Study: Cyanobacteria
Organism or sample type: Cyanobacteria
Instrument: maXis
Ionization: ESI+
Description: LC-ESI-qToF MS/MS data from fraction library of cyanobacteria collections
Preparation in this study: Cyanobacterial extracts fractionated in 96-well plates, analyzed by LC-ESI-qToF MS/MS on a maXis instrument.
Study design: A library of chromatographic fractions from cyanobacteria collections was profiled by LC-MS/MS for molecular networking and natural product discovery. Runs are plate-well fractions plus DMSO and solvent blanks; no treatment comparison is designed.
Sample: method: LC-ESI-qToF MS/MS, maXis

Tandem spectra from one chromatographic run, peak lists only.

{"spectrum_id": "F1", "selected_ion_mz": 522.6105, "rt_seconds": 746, "ions": [[184.2198, 300], [184.9067, 300], [226.2638, 338], [226.9725, 691], [254.3120, 901], [268.3273, 308], [270.2990, 345], [284.3239, 293], [288.8833, 300], [306.7473, 323], [321.9142, 368], [380.1704, 368], [386.2256, 323], [388.8954, 668], [397.9949, 338], [464.8784, 293], [470.2240, 323], [481.5679, 571], [502.9621, 300], [507.1761, 323], [520.4183, 699], [520.6287, 999]]}

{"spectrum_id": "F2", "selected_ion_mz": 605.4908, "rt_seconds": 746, "ions": [[90.9876, 322], [122.1126, 281], [149.1070, 383], [200.9784, 609], [215.1182, 520], [226.9754, 520], [268.3240, 349], [275.1819, 363], [309.7003, 322], [336.9693, 308], [362.9687, 308], [392.6520, 260], [400.9428, 342], [402.7504, 329], [421.8425, 260], [430.9610, 561], [466.3129, 294], [567.0692, 274], [570.9152, 335], [579.9156, 308], [603.3790, 260], [603.4802, 999]]}

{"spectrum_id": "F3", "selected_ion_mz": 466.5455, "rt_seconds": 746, "ions": [[83.9246, 234], [150.1808, 389], [158.9807, 292], [167.9971, 272], [214.2737, 227], [226.9774, 999], [240.0307, 246], [270.3396, 298], [298.3376, 246], [304.1833, 266], [320.3661, 279], [333.9276, 234], [356.4281, 227], [362.9645, 253], [377.2226, 234], [381.3706, 260], [390.6744, 305], [423.2009, 272], [428.7759, 246], [430.4964, 311], [430.9573, 285]]}

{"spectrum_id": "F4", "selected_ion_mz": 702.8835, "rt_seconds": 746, "ions": [[116.9035, 64], [128.8549, 68], [139.0215, 86], [145.1187, 68], [149.1094, 60], [158.9800, 434], [163.1359, 60], [189.1878, 66], [226.9744, 959], [294.9689, 79], [300.2385, 69], [345.1972, 96], [361.1791, 73], [362.9677, 290], [413.4707, 60], [430.9639, 999], [495.3225, 84], [498.8590, 73], [498.9615, 168], [566.9486, 104], [634.9452, 99], [663.5336, 131]]}

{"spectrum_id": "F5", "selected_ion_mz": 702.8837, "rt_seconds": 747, "ions": [[90.9860, 67], [158.9798, 583], [200.9692, 70], [226.9749, 910], [227.9787, 163], [279.1143, 70], [294.9702, 138], [353.4043, 77], [361.1761, 85], [362.9644, 410], [401.2639, 66], [402.2723, 93], [430.9594, 999], [431.9640, 150], [488.9657, 71], [498.9542, 290], [501.9562, 71], [551.3820, 101], [566.9549, 192], [568.9604, 76], [634.9420, 101], [700.6353, 71]]}
